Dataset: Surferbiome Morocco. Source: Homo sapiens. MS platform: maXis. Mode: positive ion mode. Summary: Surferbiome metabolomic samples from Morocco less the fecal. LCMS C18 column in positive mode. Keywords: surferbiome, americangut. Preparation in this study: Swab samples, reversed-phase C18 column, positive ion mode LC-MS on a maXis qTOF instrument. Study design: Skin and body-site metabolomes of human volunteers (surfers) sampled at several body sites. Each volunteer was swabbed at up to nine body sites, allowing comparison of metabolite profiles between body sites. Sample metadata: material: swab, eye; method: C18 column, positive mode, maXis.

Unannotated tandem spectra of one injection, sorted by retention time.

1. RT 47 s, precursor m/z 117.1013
81.963 1
98.949 5
117.101 100

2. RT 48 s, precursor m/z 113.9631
85.064 100
97.027 48
113.960 44

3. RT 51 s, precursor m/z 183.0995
91.951 10
95.045 13
97.966 10
112.081 9
113.960 9
123.048 8
125.059 18
141.099 9
141.959 15
143.995 8
149.089 11
155.104 9
159.968 20
160.971 10
162.010 10
165.092 23
167.112 9
183.100 100

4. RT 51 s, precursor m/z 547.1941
78.937 4
132.985 3
144.035 4
176.961 3
223.951 3
233.081 14
234.083 8
265.019 4
279.942 3
287.028 3
335.234 3
335.824 3
337.049 3
337.107 100
338.107 18
383.095 3
484.987 3
509.997 3

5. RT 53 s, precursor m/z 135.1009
89.063 53
117.089 96
119.091 29
122.033 50
135.100 100

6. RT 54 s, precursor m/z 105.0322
90.915 3
100.129 3
105.033 100

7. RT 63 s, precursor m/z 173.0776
85.062 27
95.082 31
97.062 32
109.063 29
112.062 21
113.059 29
114.090 100
116.079 29
118.024 28
137.060 18
143.997 27
150.013 20
151.940 19
154.093 18
155.071 24
155.107 51
166.991 19
173.079 35

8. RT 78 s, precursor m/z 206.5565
118.058 41
123.081 40
146.061 35
147.074 41
151.079 46
153.052 37
165.029 36
170.962 36
179.001 41
179.062 38
181.006 35
186.952 44
187.099 100
188.069 78
189.130 48
190.072 42
194.967 50
197.010 41

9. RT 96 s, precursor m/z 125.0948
97.009 39
97.101 29
107.089 24
108.081 3
125.095 100

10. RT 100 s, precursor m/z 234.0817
99.042 25
101.052 23
138.107 36
139.116 26
153.991 30
173.939 22
175.076 26
180.008 22
181.083 30
183.102 54
191.090 23
195.081 24
205.034 26
209.942 20
211.038 35
215.144 21
218.152 28
234.082 100

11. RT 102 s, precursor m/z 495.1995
91.036 6
103.047 5
127.040 5
153.060 5
185.082 21
195.054 5
209.086 8
211.081 5
236.101 6
239.125 5
281.104 5
281.955 4
317.122 5
318.129 7
337.105 100
337.160 5
338.109 16
339.114 5

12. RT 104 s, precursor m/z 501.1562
127.076 21
137.055 25
149.058 30
163.063 21
173.043 20
181.084 22
212.097 24
243.054 19
325.102 21
337.098 62
338.114 22
339.161 27
339.224 20
348.951 22
355.866 20
371.208 20
409.982 20
501.149 100

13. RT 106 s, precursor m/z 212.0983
105.033 36
106.034 6
112.077 7
114.062 5
123.041 5
133.101 5
136.075 5
146.982 7
149.059 100
149.093 5
150.060 15
151.152 7
170.038 5
176.124 6
177.168 11
190.041 6
194.130 7
195.108 8

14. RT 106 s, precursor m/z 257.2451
95.080 46
97.994 43
98.985 49
103.075 46
109.067 50
113.060 46
121.102 48
125.094 48
137.072 56
153.087 53
157.080 42
163.075 100
164.078 74
236.067 58
238.944 43
239.119 46
239.150 83
257.246 79

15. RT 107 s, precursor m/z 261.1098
134.955 25
147.036 27
150.096 21
166.131 21
169.019 24
179.070 23
180.018 22
189.094 22
199.055 30
200.089 23
207.140 23
227.089 21
242.079 22
243.119 21
243.194 21
245.789 21
251.126 29
261.113 100

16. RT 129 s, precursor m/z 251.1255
125.096 10
135.080 11
147.043 11
148.045 16
175.118 11
181.060 11
189.029 15
195.051 11
199.038 12
206.129 12
209.980 11
214.113 11
215.121 11
216.073 11
223.049 10
233.068 13
249.060 11
251.124 100

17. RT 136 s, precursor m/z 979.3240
115.041 3
133.059 3
165.087 4
171.004 3
185.082 23
282.107 3
299.109 4
318.126 4
347.137 11
349.135 4
358.786 4
496.206 9
497.205 8
499.120 4
501.161 100
502.162 26
503.169 5
504.168 4

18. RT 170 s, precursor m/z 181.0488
79.057 28
93.071 37
99.044 20
119.084 18
123.082 18
125.059 20
135.089 22
138.060 19
138.102 21
141.090 23
141.960 20
142.022 18
145.051 21
159.977 19
165.042 20
165.090 28
179.062 23
181.048 100

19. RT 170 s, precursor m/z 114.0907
78.053 7
84.871 2
95.088 13
114.090 100

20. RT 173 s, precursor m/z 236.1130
91.095 13
105.040 14
107.085 13
137.090 18
139.034 14
148.064 18
155.111 14
159.064 100
160.073 18
173.117 20
175.112 15
176.143 15
189.093 16
190.168 15
201.113 18
217.120 14
218.107 15
219.110 19

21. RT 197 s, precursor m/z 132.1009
86.097 71
88.023 18
98.977 13
103.053 14
113.964 17
132.101 100

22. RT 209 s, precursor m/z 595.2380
93.067 21
151.036 100
159.079 20
173.137 16
181.101 24
185.116 16
247.129 43
265.142 40
266.147 20
278.112 23
281.171 24
283.157 18
295.080 17
313.093 38
339.106 19
422.128 17
491.258 16
593.346 24

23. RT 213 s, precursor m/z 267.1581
95.086 23
105.030 18
111.080 24
122.070 20
143.106 23
151.076 18
153.088 19
159.069 18
169.090 24
201.125 20
209.119 26
222.152 19
235.103 18
248.179 18
249.148 30
251.198 19
265.110 17
267.155 100

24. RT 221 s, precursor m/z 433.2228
107.047 59
131.049 20
133.062 20
159.078 18
187.110 25
188.116 13
189.125 15
203.069 18
205.086 20
245.141 15
307.171 100
308.172 29
349.179 36
350.182 16
361.180 24
379.190 22
380.206 12
433.223 25

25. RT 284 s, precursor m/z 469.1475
123.997 5
129.054 6
163.075 6
207.149 6
227.130 5
233.078 5
245.079 21
245.141 6
246.083 5
251.125 5
261.110 10
351.217 6
467.230 5
467.262 12
467.284 5
467.291 6
467.370 5
469.147 100

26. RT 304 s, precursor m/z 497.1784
111.075 9
135.116 9
143.105 10
147.082 7
173.097 13
250.156 7
320.156 8
322.693 7
337.104 8
381.096 8
450.292 8
461.314 13
463.308 7
463.367 8
476.309 7
495.251 7
495.296 12
497.179 100

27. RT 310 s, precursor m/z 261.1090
99.078 5
105.025 7
135.119 6
143.068 6
145.015 5
147.117 8
149.045 5
156.075 6
196.176 6
199.167 5
217.808 7
227.163 5
228.054 5
243.165 7
245.180 6
247.750 5
250.889 7
261.108 100

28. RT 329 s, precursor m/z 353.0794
103.075 9
105.032 17
119.082 9
141.090 8
141.120 8
149.060 14
151.113 9
160.988 9
163.076 9
186.088 9
191.098 9
291.192 10
293.209 9
294.686 9
299.197 10
331.180 12
337.253 10
353.078 100

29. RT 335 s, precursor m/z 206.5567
95.051 12
99.998 11
105.033 100
106.034 26
142.949 9
160.991 34
161.094 11
165.113 11
171.100 10
179.001 31
189.866 10
195.017 12
195.049 44
197.011 22
197.979 9
198.234 12
201.003 10
204.053 24

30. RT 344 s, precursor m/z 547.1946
155.103 4
161.950 5
163.116 4
197.982 4
213.115 6
227.172 5
233.077 25
287.105 4
335.212 5
337.105 100
338.108 27
356.282 5
371.250 8
376.215 5
401.213 5
414.752 4
485.266 5
545.364 41

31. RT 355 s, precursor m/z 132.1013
86.095 56
87.099 13
88.024 2
88.901 5
100.010 14
113.963 8
132.101 100

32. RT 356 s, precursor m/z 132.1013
85.027 14
86.094 100
87.097 20
90.939 7
91.096 12
98.016 19
113.961 23
118.967 18
132.101 87

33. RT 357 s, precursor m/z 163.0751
105.032 59
106.034 9
123.046 12
141.986 8
147.105 10
148.088 2
163.073 100

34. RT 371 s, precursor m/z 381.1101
93.065 7
109.098 9
133.099 9
159.107 9
196.123 7
217.193 8
231.174 7
253.136 6
263.167 7
271.835 9
281.187 7
305.238 8
322.303 8
342.250 8
361.282 11
379.085 9
379.150 13
381.112 100

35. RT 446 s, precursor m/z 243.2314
85.097 32
95.090 44
104.076 17
117.064 8
118.097 24
129.053 24
137.127 31
173.152 27
181.193 35
181.946 18
189.165 22
213.918 10
220.135 20
224.099 22
226.211 27
227.118 32
235.840 3
243.231 100

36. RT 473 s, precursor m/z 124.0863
79.053 9
124.086 100

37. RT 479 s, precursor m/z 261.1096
99.046 12
135.114 15
177.117 13
178.100 14
179.110 19
185.097 10
193.106 18
207.143 11
216.137 14
227.160 15
243.128 14
261.110 100

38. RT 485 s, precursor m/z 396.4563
95.086 4
135.119 4
151.111 4
161.134 4
173.129 4
177.104 4
198.996 5
214.173 3
226.253 3
228.269 8
255.215 4
287.297 4
288.126 3
349.193 4
352.006 3
369.746 4
378.350 4
396.458 100

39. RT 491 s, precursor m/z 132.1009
86.095 57
113.085 10
126.979 11
132.101 100

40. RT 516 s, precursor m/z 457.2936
123.115 8
143.068 16
151.145 9
235.035 8
235.252 8
270.843 7
289.948 8
297.258 8
309.200 8
309.284 8
395.326 7
407.365 9
413.260 19
419.393 15
423.346 8
437.439 9
455.364 12
457.290 100

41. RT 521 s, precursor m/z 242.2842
111.081 7
165.090 5
180.154 3
207.094 11
224.046 12
224.108 8
242.283 100

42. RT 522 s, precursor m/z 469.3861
82.072 5
95.083 5
114.051 6
127.035 6
234.100 7
236.821 5
261.098 5
278.215 5
394.358 5
415.364 5
437.351 5
440.333 5
451.478 5
452.357 6
466.540 7
467.374 6
467.805 7
469.388 100

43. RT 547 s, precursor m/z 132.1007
86.095 39
111.018 11
114.094 10
120.021 13
132.101 100

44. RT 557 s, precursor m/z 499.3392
125.060 8
140.144 9
141.092 7
157.112 7
158.964 8
165.926 7
200.164 9
265.167 7
281.243 7
286.781 7
291.293 7
297.998 7
348.360 8
429.330 12
479.402 10
484.403 7
497.318 11
499.342 100

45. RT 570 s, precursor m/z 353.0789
90.979 29
125.087 28
141.991 26
151.097 31
158.964 27
187.058 23
205.156 23
218.913 31
226.947 26
270.150 27
281.170 35
287.094 25
335.236 29
335.313 28
351.121 28
351.177 52
351.220 100
353.079 47

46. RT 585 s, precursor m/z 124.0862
83.058 2
90.097 1
105.950 2
124.086 100
